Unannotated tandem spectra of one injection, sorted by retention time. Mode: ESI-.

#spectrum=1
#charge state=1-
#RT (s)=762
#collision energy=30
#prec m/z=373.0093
223.0182/2
209.0036/5
141.0154/73
126.9997/100

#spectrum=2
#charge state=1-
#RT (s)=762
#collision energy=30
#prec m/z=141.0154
136.7344/97
108.5083/91
97.9687/84
83.0003/100

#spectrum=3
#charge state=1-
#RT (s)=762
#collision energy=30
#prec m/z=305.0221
196.6629/2
141.0154/100

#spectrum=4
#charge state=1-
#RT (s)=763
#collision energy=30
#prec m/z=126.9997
100.5750/78
95.0420/100
84.3678/82

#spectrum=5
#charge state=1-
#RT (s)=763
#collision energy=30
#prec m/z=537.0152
373.0101/1
305.0222/7
291.0063/12
223.0187/12
209.0032/12
199.2147/2
141.0503/1
141.0154/100
126.9997/80

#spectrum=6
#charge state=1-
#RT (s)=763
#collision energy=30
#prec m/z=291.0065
141.0516/1
141.0154/48
126.9997/100

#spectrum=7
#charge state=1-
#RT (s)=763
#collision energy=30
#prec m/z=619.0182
387.0261/1
373.0083/5
305.0224/12
291.0419/1
291.0070/18
263.0110/3
248.9966/2
223.0188/11
209.0029/10
200.2379/1
200.2204/1
141.0502/1
141.0154/100
126.9997/66

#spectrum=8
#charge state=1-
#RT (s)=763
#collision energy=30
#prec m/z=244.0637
184.0422/100
166.0314/7

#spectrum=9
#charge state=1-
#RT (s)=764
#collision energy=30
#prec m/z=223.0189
141.0512/3
141.0154/100
99.0048/4

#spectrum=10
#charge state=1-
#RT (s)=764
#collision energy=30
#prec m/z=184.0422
184.0422/100
182.0267/2
166.0317/9
153.8376/1
94.9788/4
78.9841/1
76.9685/5

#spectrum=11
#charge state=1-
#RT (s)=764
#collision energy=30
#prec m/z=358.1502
307.1839/2
298.1288/55
276.8867/2
184.0422/100
166.0320/12
93.0596/2
73.0455/2

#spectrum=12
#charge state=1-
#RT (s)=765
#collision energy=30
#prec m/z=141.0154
119.3678/100
98.4859/88
97.0017/91
88.4070/99
83.8066/79
70.6979/94

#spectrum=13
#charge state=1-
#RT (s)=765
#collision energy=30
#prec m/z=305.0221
141.0502/5
141.0153/100
99.0047/3

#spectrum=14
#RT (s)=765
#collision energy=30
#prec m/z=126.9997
124.0577/100

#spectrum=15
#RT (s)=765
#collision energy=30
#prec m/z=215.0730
215.0728/100
196.9923/1
172.9562/4
154.9457/18
149.1152/12
147.0988/5
147.0224/1
142.9953/1
138.0372/1
104.0895/1
93.0517/2

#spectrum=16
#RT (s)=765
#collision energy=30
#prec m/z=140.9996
137.9778/100
82.0849/93

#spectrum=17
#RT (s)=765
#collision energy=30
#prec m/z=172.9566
172.9565/20
154.9459/100
76.9688/2

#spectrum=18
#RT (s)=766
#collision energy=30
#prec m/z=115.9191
115.9190/100
99.9242/41
89.0131/5

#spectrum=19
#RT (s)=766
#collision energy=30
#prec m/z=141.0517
138.5515/100
119.5779/76
112.8630/80
112.7261/82
94.4227/71
94.1411/72
70.0518/71

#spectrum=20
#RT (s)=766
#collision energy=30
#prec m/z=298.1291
298.1296/8
269.1262/2
184.0421/100
166.0319/9
95.0726/2

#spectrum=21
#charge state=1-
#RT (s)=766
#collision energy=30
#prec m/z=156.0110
156.0110/100
113.9247/1
92.0490/44
78.9719/4

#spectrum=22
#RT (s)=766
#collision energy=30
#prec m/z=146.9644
77.8940/100

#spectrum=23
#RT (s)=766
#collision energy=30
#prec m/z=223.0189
141.0522/2
141.0154/100
99.0047/5

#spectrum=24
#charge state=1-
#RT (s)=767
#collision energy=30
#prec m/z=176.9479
176.9478/18
158.9373/7
156.9415/100
156.9115/1
94.9789/2

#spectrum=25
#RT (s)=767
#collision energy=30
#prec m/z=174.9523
174.9523/17
172.9566/12
156.9414/37
154.9458/100

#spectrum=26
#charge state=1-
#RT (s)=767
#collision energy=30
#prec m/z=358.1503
298.1278/52
204.6366/8
184.0419/100
166.0308/8

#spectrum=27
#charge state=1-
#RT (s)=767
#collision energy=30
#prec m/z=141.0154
131.3414/100
90.5485/96
77.8985/87

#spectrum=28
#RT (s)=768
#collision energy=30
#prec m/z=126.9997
113.3239/100
88.4136/90
88.0933/81

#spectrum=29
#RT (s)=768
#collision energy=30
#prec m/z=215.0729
215.0728/100
196.9933/2
178.9427/3
172.9563/3
159.0096/1
158.0062/1
154.9459/19
149.1153/11
147.1108/1
147.0999/5
143.9994/3
142.9956/1
139.0421/1
138.0381/1
93.0521/3

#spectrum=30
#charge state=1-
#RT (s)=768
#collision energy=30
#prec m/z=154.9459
154.9459/100
136.9698/2
134.9743/13
125.1040/2
72.9915/25

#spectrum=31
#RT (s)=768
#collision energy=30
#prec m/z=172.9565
172.9565/20
154.9459/100
76.9686/2

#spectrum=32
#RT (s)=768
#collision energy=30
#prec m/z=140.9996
129.3466/84
115.1214/100
97.9687/97

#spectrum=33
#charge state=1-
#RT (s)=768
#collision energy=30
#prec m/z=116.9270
116.9258/100
99.9242/30
77.7708/2

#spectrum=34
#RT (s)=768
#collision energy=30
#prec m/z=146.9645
130.4979/80
116.3407/100
88.2262/88

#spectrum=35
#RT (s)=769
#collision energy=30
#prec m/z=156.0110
156.0110/100
92.0489/40
87.9324/1
79.9796/2
78.9717/2
71.9322/1

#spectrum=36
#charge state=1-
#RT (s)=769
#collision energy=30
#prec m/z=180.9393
180.9392/43
160.9330/100
99.0048/2
98.9705/10

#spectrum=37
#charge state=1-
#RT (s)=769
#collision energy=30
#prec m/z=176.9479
176.9478/18
174.9529/1
158.9372/8
156.9723/1
156.9415/100
94.9791/2

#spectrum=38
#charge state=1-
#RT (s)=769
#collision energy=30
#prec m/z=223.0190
203.0139/2
141.0507/2
141.0154/100
116.9711/2
99.0050/2
79.0164/1

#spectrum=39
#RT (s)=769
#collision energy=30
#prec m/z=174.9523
174.9523/18
172.9566/14
156.9416/40
154.9459/100

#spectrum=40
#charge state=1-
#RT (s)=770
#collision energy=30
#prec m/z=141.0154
112.0287/100
90.5736/90

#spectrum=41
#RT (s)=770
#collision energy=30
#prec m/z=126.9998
101.8208/96
89.6726/100

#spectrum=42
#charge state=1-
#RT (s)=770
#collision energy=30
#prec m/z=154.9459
154.9459/100
134.9740/6
72.9915/19
71.0398/1

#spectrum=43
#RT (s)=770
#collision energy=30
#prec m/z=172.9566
172.9565/19
154.9758/1
154.9458/100
76.9685/2

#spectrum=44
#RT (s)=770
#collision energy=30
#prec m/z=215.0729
215.0727/100
201.1617/1
196.9931/5
178.9429/2
176.9477/3
175.0470/1
172.9561/6
154.9459/29
149.1152/13
147.1001/6
142.9965/1
138.0376/3
116.8817/1
93.0523/2
92.0490/1

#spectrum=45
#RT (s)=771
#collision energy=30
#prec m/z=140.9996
137.1428/91
130.1564/87
126.8476/90
126.0542/84
122.8897/100
120.8526/84
120.1032/89
107.9965/96
104.8731/80
103.9588/86
91.0948/94
89.8869/84
84.0650/79
79.0474/77
75.9308/74
73.9201/76

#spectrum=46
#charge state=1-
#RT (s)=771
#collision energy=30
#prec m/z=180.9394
180.9392/41
160.9329/100
99.0047/2
98.9703/10

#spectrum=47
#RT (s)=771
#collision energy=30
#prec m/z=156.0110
156.0110/100
113.9253/1
92.0490/44
79.9793/2
78.9717/2

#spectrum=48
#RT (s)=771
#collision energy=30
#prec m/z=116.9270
116.9263/100
99.9242/28
72.0204/1

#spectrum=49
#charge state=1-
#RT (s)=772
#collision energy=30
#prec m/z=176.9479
176.9478/17
174.9527/1
158.9373/8
156.9415/100
156.9096/1
94.9792/2

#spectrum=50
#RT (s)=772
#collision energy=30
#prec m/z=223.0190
203.0124/4
202.9445/2
141.0504/2
141.0154/100

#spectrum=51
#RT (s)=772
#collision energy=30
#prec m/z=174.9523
174.9522/18
172.9566/12
156.9415/40
154.9458/100

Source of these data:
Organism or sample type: Homo sapiens
Mass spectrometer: Thermo Q Exactive Plus Orbitrap
Material: jejunum lumen supernatant
Method: CSH, negative mode
Time: time point 20
Sample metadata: factor: Time point 20
Study: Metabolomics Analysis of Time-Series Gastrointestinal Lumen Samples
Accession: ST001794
